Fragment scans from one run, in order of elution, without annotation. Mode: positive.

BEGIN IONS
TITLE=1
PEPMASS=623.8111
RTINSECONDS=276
622.0298 100
540.0078 33
475.9997 10
129.1009 8
415.9700 8
558.0165 8
477.9919 7
110.0686 7
120.0809 6
136.0737 6
86.0933 5
331.9498 5
413.9813 4
END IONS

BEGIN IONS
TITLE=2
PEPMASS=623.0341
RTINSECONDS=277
540.0035 100
623.0401 86
415.9767 39
558.0216 30
129.0990 29
413.9817 29
477.9962 24
226.1292 21
END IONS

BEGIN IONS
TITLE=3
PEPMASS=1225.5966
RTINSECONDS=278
274.0924 100
204.0861 59
292.1034 54
186.0737 22
234.1094 17
126.0526 12
144.0637 12
495.1831 12
275.0956 9
138.0499 8
715.3639 8
232.0800 7
147.0748 7
256.0846 7
197.0437 6
167.0324 6
1116.6161 5
657.2343 5
168.0609 5
121.0265 4
496.1840 4
END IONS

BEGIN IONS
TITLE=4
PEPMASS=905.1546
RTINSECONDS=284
234.1088 100
147.0738 40
430.2339 33
701.3483 31
256.1293 27
86.0917 26
159.0892 24
130.0476 23
217.0818 23
238.1208 21
129.0996 21
829.4402 20
284.1591 19
683.3915 19
555.2909 19
315.1794 18
702.3481 18
201.0871 17
665.3676 17
169.0944 16
272.1242 16
903.4392 16
END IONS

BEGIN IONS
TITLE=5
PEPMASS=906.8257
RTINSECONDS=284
234.1086 100
147.0738 36
430.2307 34
701.3461 28
86.0920 25
130.0470 21
217.0815 21
159.0901 20
256.1299 19
369.2156 19
201.0864 17
238.1179 17
173.0906 17
903.4399 17
527.3040 16
555.2872 15
129.0987 15
141.1002 15
829.4433 15
665.3672 14
683.3857 14
351.2047 14
END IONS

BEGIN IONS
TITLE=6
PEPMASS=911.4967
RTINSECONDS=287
234.1092 100
147.0741 31
430.2285 27
129.0996 23
217.0795 21
86.0918 21
715.3623 21
256.1275 20
130.0469 18
369.2136 17
527.2991 16
159.0885 15
199.1090 14
201.0855 14
238.1195 14
716.3685 13
351.2023 12
558.3059 12
683.3859 12
169.1331 11
84.0761 11
903.4493 11
END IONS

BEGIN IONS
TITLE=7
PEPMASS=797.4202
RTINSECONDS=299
169.1318 100
373.1528 77
197.1283 59
316.1298 54
458.2412 49
486.2352 44
312.1921 18
288.1345 16
70.0595 15
86.0915 14
116.0684 14
487.2475 14
459.2477 14
170.1329 13
374.1594 12
345.1562 11
259.1077 9
384.1884 8
583.2855 8
198.1283 7
215.1330 6
317.1356 4
END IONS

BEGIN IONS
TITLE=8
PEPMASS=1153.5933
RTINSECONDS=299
472.2413 100
668.3632 23
486.2336 18
473.2474 17
169.1327 12
458.2439 9
682.3603 8
262.1045 8
669.3635 7
583.2889 7
326.1736 6
211.1450 6
373.1519 4
170.1372 4
474.2431 4
683.3661 4
487.2421 4
522.2869 3
654.3642 3
455.2319 3
183.1494 3
374.1541 3
END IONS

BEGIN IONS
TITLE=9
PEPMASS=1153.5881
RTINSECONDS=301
472.2407 100
486.2343 22
473.2471 19
668.3575 19
169.1309 11
682.3549 10
458.2437 9
373.1535 8
262.1043 7
326.1670 6
669.3597 6
487.2388 6
583.2852 5
454.2313 5
407.2670 4
197.1293 4
683.3575 3
654.3622 3
474.2453 3
183.1492 3
211.1446 3
684.3634 2
END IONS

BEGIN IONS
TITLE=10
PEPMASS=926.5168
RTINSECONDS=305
922.0098 100
923.0124 54
924.0173 13
789.9905 8
677.9711 7
790.9924 3
925.0089 3
570.3527 3
211.1421 2
565.9633 2
END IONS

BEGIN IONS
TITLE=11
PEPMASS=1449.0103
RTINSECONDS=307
729.3948 100
730.3947 34
535.2893 28
632.3414 18
438.2388 16
614.3314 13
876.4611 11
633.3406 8
731.4030 8
536.2891 7
877.4643 7
615.3345 6
439.2363 4
472.2192 4
517.2871 4
537.2958 3
420.2263 3
585.2999 3
712.3631 3
616.3364 3
732.4148 3
558.3032 2
END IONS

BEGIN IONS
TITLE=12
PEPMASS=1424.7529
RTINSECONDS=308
632.3386 100
633.3470 42
535.2921 31
438.2351 15
341.1863 10
439.2393 8
779.4077 7
634.3401 7
536.2911 6
155.0847 5
195.1114 5
342.1876 4
END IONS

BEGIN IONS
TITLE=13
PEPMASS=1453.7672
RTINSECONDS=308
729.3961 100
730.3942 54
535.2830 32
632.3404 27
731.4004 27
438.2375 24
614.3334 13
877.4656 12
876.4611 12
633.3420 12
615.3339 11
517.2739 9
341.1823 7
536.2913 6
421.2227 6
439.2374 6
878.4669 6
732.4095 5
195.1082 5
420.2197 5
440.2487 4
851.1239 4
END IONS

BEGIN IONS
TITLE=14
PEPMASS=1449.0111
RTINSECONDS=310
729.3929 100
730.3947 40
535.2897 27
632.3408 22
438.2379 14
614.3323 14
876.4651 12
536.2949 10
633.3417 7
731.4020 7
615.3293 7
877.4704 5
1258.9991 4
439.2409 4
420.2229 3
264.1713 3
1259.9933 3
517.2753 3
341.1789 3
472.2174 3
732.3875 2
586.3300 2
END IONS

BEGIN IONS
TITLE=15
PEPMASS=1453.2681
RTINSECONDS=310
729.3931 100
730.3968 44
535.2888 28
438.2355 21
632.3423 19
614.3340 15
876.4682 13
633.3431 12
731.3943 12
536.2896 10
615.3355 7
877.4692 6
439.2413 5
517.2809 5
732.4067 5
503.3035 4
518.2881 4
323.1748 3
1259.3140 3
420.2262 3
472.2023 3
473.2468 2
END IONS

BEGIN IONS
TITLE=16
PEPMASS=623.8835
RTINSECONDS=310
622.0322 100
540.0095 18
187.1432 9
393.9731 9
86.0927 9
558.0123 7
84.0761 6
382.2471 6
181.0802 5
309.9547 5
END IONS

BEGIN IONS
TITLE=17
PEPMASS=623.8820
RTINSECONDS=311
622.0312 100
540.0010 13
129.1015 11
187.1434 10
283.1785 6
215.1374 6
272.1653 5
475.9925 5
331.9572 5
END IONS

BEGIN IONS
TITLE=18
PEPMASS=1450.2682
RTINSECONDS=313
729.3934 100
730.3971 37
535.2911 27
632.3409 27
614.3325 20
876.4573 17
438.2415 14
731.4020 13
536.2840 9
615.3297 9
633.3540 7
877.4720 6
264.1694 5
439.2374 5
517.2794 4
732.3882 4
714.3832 4
586.3495 3
1143.6056 3
END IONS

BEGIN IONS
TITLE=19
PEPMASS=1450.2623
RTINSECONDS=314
729.3953 100
730.3987 41
535.2897 29
632.3391 26
614.3335 22
438.2380 19
731.3929 9
536.2950 8
439.2439 7
876.4691 7
264.1737 6
634.3516 6
615.3321 6
877.4755 5
420.2220 5
517.2699 5
896.4437 5
1306.6997 5
633.3427 4
878.4691 4
702.3638 4
732.3940 4
END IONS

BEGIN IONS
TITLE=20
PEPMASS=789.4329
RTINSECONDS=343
229.1544 100
373.1519 39
316.1302 35
169.1322 25
537.2689 24
326.1721 23
458.2400 21
486.2353 19
86.0915 18
259.1083 17
70.0600 16
345.1548 14
454.2309 13
230.1572 13
555.2783 12
183.1476 12
650.3544 11
327.1302 10
668.3591 8
374.1545 8
288.1356 8
343.1970 8
END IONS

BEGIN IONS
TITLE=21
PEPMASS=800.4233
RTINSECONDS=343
229.1547 100
373.1537 32
169.1316 21
316.1302 20
230.1576 19
458.2375 17
486.2337 14
537.2650 12
259.1057 12
86.0932 9
593.3269 9
326.1715 8
480.2202 7
317.1286 6
374.1554 6
508.2168 6
676.3424 5
668.3639 5
650.3569 5
70.0608 5
183.1472 5
345.1562 5
END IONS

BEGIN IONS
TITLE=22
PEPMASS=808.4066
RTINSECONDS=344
229.1535 100
523.2392 52
487.2482 33
623.7928 28
587.2678 28
523.7402 27
637.7939 24
624.2933 23
487.7519 21
373.1524 21
808.4010 18
451.7286 17
587.7661 16
616.2780 16
316.1293 16
486.2370 15
230.1612 15
638.2924 15
524.2466 13
593.3264 12
573.2744 12
694.3287 12
END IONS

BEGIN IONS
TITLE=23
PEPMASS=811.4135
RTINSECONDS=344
229.1547 100
523.2367 71
487.2469 65
811.4135 47
587.2684 31
487.7477 30
587.7696 30
451.7285 28
523.7388 28
637.7873 27
624.2919 24
623.7952 23
808.4070 22
593.3280 22
373.1491 21
680.3318 21
638.2886 19
809.4097 19
808.9066 18
531.7520 17
694.3379 16
615.7847 15
END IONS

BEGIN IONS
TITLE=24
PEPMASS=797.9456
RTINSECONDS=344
229.1540 100
373.1520 27
169.1313 22
316.1320 20
259.1063 16
458.2416 15
486.2348 14
86.0919 14
230.1576 13
326.1732 13
537.2661 10
480.2210 10
70.0594 9
345.1573 9
454.2293 7
676.3508 6
593.3299 6
555.2710 5
343.1985 5
650.3526 5
183.1466 5
704.3370 5
END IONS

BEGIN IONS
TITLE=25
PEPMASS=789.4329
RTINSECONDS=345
229.1548 100
373.1516 36
316.1292 34
537.2665 25
326.1714 22
86.0918 20
169.1315 20
70.0601 19
486.2362 17
454.2315 17
458.2390 17
259.1067 16
183.1478 13
288.1349 10
345.1536 10
555.2795 10
650.3514 10
211.1443 9
538.2693 9
230.1570 9
327.1314 9
343.1987 8
END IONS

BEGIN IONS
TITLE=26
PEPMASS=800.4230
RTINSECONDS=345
229.1539 100
373.1516 22
316.1305 22
458.2395 16
230.1573 15
70.0602 14
86.0928 12
169.1319 11
326.1748 10
486.2330 10
259.1109 9
345.1546 7
374.1557 7
454.2361 6
480.2148 6
288.1327 6
197.1314 6
650.3527 5
555.2863 5
537.2693 4
676.3450 4
668.3590 4
END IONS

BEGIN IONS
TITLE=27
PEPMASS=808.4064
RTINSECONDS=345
229.1529 100
523.2364 65
487.2462 53
523.7382 40
623.7938 29
808.4082 27
487.7446 25
624.2906 24
587.2719 20
593.3207 20
316.1279 17
615.7817 17
451.7245 16
680.3385 15
637.7859 14
754.8753 13
588.2725 12
573.2653 12
230.1585 12
587.7660 12
259.1063 12
488.2518 11
END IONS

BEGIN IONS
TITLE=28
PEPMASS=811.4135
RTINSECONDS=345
229.1542 100
523.2394 44
487.2457 42
523.7385 41
811.4141 35
487.7462 29
637.7927 29
623.7921 26
587.2690 22
615.7812 22
808.9061 19
638.2942 19
452.2266 18
573.2665 17
624.2867 15
86.0919 15
808.3922 14
531.7540 13
451.7281 13
593.3282 13
488.2461 12
373.1516 12
END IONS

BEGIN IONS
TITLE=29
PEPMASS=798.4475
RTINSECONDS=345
229.1549 100
373.1512 28
316.1283 21
169.1323 19
86.0928 17
259.1071 17
458.2439 15
486.2346 12
230.1570 10
480.2274 9
374.1513 8
326.1760 7
555.2800 6
345.1561 6
676.3438 6
459.7511 6
593.3308 5
583.2895 5
459.2413 5
650.3489 5
288.1316 5
454.2178 5
END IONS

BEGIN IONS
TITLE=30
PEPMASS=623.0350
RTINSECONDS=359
540.0090 100
623.0269 89
558.0204 56
279.1159 52
295.1555 43
305.1386 42
195.0976 39
305.1764 37
END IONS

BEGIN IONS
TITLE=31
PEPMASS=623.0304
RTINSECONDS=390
623.0306 100
540.0090 74
558.0203 53
415.9730 51
137.0535 43
123.0438 41
253.1048 31
477.9908 31
475.9881 30
297.1717 29
END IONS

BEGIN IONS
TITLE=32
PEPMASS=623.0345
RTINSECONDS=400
540.0114 100
558.0173 58
623.0289 56
213.0430 38
121.0617 28
157.0181 23
END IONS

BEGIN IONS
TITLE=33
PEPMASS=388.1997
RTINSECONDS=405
175.0143 100
331.1334 48
275.0678 26
231.0786 23
227.0434 13
176.0175 12
83.0443 8
332.1322 6
101.0552 6
123.0406 5
139.0050 4
228.0552 4
END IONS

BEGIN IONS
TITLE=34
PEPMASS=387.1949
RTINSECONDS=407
175.0136 100
331.1328 54
275.0692 14
231.0798 13
176.0179 10
332.1421 9
83.0481 8
227.0463 7
123.0773 6
123.0368 6
97.0608 6
101.0563 5
END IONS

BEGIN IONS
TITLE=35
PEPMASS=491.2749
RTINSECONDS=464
184.0717 100
104.1036 43
124.9962 10
86.0922 8
313.2758 5
166.0612 4
258.1088 4
478.3265 3
END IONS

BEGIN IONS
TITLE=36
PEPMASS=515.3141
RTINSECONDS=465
459.2507 100
104.1038 47
313.2758 30
146.9800 21
460.2531 15
86.0919 12
478.3314 8
184.0725 7
479.3356 5
478.2589 4
449.2065 3
314.2816 3
415.2229 3
485.7746 3
105.1054 2
123.0361 2
95.0815 2
419.1832 2
304.9457 2
END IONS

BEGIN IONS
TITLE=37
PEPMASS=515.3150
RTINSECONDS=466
459.2497 100
104.1024 51
313.2753 25
146.9789 18
460.2557 14
86.0923 8
314.2726 5
137.0562 4
121.0577 4
478.3247 4
105.1075 4
123.0385 3
255.1279 3
END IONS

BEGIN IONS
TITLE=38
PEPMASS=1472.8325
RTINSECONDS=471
609.3366 100
610.3291 58
328.1628 22
611.3342 22
497.2404 19
496.2456 18
581.3405 11
396.2234 10
770.9396 10
282.1821 9
214.1182 8
592.3046 7
771.4357 7
582.3290 6
906.5121 6
329.1414 6
283.1287 6
612.3240 6
907.4833 5
819.4827 5
498.2484 5
298.1801 4
END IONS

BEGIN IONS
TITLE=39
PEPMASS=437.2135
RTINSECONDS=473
266.2852 100
284.2972 14
267.2850 12
155.0122 7
307.1460 5
END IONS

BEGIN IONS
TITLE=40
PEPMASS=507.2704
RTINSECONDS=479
195.0023 100
313.2742 94
507.2715 66
176.9936 36
184.0727 32
314.2820 24
415.2243 23
104.1057 12
269.0411 11
315.2765 11
489.2625 8
433.2340 7
123.1127 6
353.2711 6
135.1164 5
END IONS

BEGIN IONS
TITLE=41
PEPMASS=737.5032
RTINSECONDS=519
737.5031 100
184.0724 37
181.0802 6
351.1776 6
193.0815 6
209.0791 6
195.0988 5
223.0933 5
END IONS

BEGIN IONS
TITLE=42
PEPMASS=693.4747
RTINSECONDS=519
693.4802 100
123.0387 10
253.1100 7
323.1544 5
365.1616 5
349.1936 5
184.0716 5
END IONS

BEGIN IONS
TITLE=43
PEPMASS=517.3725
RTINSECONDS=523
517.3726 100
123.0381 11
181.0845 8
237.1095 5
515.3027 4
197.0785 4
END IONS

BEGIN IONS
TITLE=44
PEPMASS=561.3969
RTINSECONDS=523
561.3968 100
221.1158 7
253.1017 6
195.0998 5
END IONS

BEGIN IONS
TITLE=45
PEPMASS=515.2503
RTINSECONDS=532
341.3056 100
342.3109 20
155.0098 13
98.9792 13
173.0213 13
109.1015 8
123.1146 8
85.0988 7
123.0397 6
137.0531 6
343.3108 6
197.0769 4
255.1211 4
163.0688 4
323.1497 4
121.0597 4
109.0647 4
247.0570 4
113.0552 3
END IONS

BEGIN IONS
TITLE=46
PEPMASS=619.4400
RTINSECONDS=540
619.4410 100
558.0179 7
540.0049 6
295.1511 6
477.9831 5
123.0357 5
123.0778 5
335.1487 5
617.4108 5
255.1206 5
237.1134 4
211.0940 4
249.1136 4
151.0701 4
363.2983 4
106.9345 4
197.0748 3
END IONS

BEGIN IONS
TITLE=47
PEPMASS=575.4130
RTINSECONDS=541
575.4137 100
123.0374 6
137.0958 5
97.0611 3
209.0775 3
393.2135 2
195.0980 2
223.0983 2
207.1038 2
197.0767 2
279.1556 2
END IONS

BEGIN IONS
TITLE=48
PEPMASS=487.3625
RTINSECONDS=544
487.3629 100
123.0382 4
271.1174 2
END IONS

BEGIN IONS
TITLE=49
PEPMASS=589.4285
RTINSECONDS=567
589.4294 100
123.0411 8
181.0848 7
137.0565 6
337.1657 5
327.1779 5
335.1507 5
293.1351 4
183.0585 4
367.1926 4
97.0602 4
279.1297 4
END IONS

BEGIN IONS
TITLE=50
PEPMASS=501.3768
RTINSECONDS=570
501.3782 100
121.0615 5
253.1381 4
137.0578 4
197.0785 3
171.1095 3
295.1560 3
305.1558 3
181.0791 3
END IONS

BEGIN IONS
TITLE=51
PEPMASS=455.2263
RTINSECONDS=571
123.0401 100
237.1114 66
453.2411 50
163.1098 50
121.0597 49
267.1182 47
181.0851 46
193.0817 41
209.0816 37
297.1337 35
END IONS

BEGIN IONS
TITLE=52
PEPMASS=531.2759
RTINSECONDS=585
119.0827 100
133.0630 19
120.0865 15
123.0368 9
263.1297 7
135.0775 5
181.0821 5
137.0555 5
193.0837 5
121.0577 4
107.0814 4
179.1017 4
91.0471 4
123.0780 3
323.1535 3
195.1015 3
267.1224 3
255.1233 3
END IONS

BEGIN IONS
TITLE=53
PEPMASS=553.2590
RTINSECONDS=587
553.2553 100
419.1876 12
123.0372 11
137.0552 8
197.0760 6
119.0848 6
279.1221 6
99.0397 6
255.1177 5
309.1712 5
311.1502 5
550.6250 5
209.0768 5
235.0930 5
195.1051 4
283.1104 4
END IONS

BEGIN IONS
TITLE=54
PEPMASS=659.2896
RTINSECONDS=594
659.2882 100
123.0382 6
137.0557 4
195.0953 4
209.0766 4
255.1194 3
313.1489 3
639.3110 3
121.0634 3
267.1219 3
583.2460 3
183.0731 3
338.0311 3
295.1234 3
251.1236 3
225.0752 3
END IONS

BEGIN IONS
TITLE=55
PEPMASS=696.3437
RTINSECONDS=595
659.2902 100
581.2435 61
660.2933 30
637.3044 24
582.2472 19
393.0882 18
525.1841 16
638.3097 9
123.0391 7
337.0291 6
184.0694 6
209.0800 5
526.1875 4
394.0927 4
237.1119 3
661.2993 3
195.1042 3
147.1139 3
391.1689 3
329.1601 3
583.2524 3
639.3101 3
END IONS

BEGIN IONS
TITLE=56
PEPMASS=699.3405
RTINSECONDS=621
184.0723 100
123.0394 23
209.0774 16
181.0799 12
137.0550 11
197.0765 9
193.0837 9
383.1681 9
255.1216 9
179.0681 8
267.1255 7
177.0883 7
323.1388 7
379.1722 7
179.1014 6
223.0905 6
211.0889 6
339.1864 6
367.1808 6
196.0675 6
423.1939 6
279.1208 6
END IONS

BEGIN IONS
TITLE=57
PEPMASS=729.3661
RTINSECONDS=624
184.0726 100
137.0553 17
123.0389 16
369.1858 14
385.1844 10
255.1189 10
337.1659 9
195.0996 9
295.1508 9
237.1102 8
425.2087 8
209.0787 8
327.1399 7
277.1771 7
387.1987 7
179.0673 7
193.0852 7
337.2698 7
542.4926 7
167.0692 6
223.0899 6
123.0764 6
END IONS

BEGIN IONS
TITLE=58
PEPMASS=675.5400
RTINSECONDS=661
184.0726 100
329.1590 10
673.5094 10
195.0956 10
197.0772 9
123.0385 9
223.0973 8
137.0563 7
209.0777 7
124.9948 6
237.1102 6
181.0745 6
251.1266 5
193.0862 5
327.1835 5
121.0653 5
277.1760 4
361.2719 4
614.4821 4
343.1784 4
369.1826 4
463.3476 4
END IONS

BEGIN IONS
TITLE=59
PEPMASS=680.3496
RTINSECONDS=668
643.2938 100
509.1880 26
644.2949 18
453.1236 10
279.1135 10
223.0531 8
335.1800 8
565.2518 7
621.3116 6
271.2066 6
510.1906 5
622.3157 4
215.1419 3
454.1301 2
566.2548 2
280.1156 2
END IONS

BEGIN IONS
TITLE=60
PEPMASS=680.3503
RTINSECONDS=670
643.2943 100
644.3002 23
509.1870 22
279.1150 11
123.0389 11
271.2056 9
565.2460 8
453.1266 7
510.1891 7
335.1746 7
621.3132 5
223.0515 5
237.1100 4
566.2548 4
297.1219 4
267.1192 4
253.1060 4
215.1416 3
379.1818 3
645.2934 3
209.0775 3
265.1400 3
END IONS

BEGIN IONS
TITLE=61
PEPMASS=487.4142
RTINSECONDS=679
487.4145 100
123.0386 15
485.4038 13
181.0823 6
97.0607 6
209.0746 6
195.0986 5
137.0559 5
373.2390 5
295.1508 4
431.3520 4
485.2486 4
165.0519 4
255.1225 3
267.1154 3
485.2833 3
249.1196 3
297.1305 3
151.0717 3
183.0666 3
293.1722 3
END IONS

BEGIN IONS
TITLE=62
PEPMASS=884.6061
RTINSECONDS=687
884.6094 100
184.0727 26
123.0377 11
137.0549 10
195.0991 6
605.5488 6
121.0598 5
251.1236 5
153.0518 5
207.0977 5
281.1334 5
179.0648 5
197.0751 5
237.1098 5
391.1702 4
253.1073 4
449.2928 4
265.1030 4
265.1425 3
361.2464 3
545.4595 3
165.0880 3
END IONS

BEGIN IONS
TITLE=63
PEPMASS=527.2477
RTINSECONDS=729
123.0396 100
181.0836 69
197.0771 65
137.0559 59
209.0770 54
279.1198 49
223.0949 47
267.1195 45
179.0670 45
193.0825 45
121.0597 38
237.1142 38
221.1180 36
195.0970 33
207.0988 31
253.1041 30
253.1393 27
525.2916 27
295.1465 26
295.1164 25
189.0542 24
251.1267 22
END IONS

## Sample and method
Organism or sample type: Homo sapiens
Instrument: maXis
Material: sputum
Extract: ethyl acetate and methanol
Clinical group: cystic fibrosis
Method: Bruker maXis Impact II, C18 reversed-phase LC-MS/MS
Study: Longitudinal CF Sputum Samples
Accession: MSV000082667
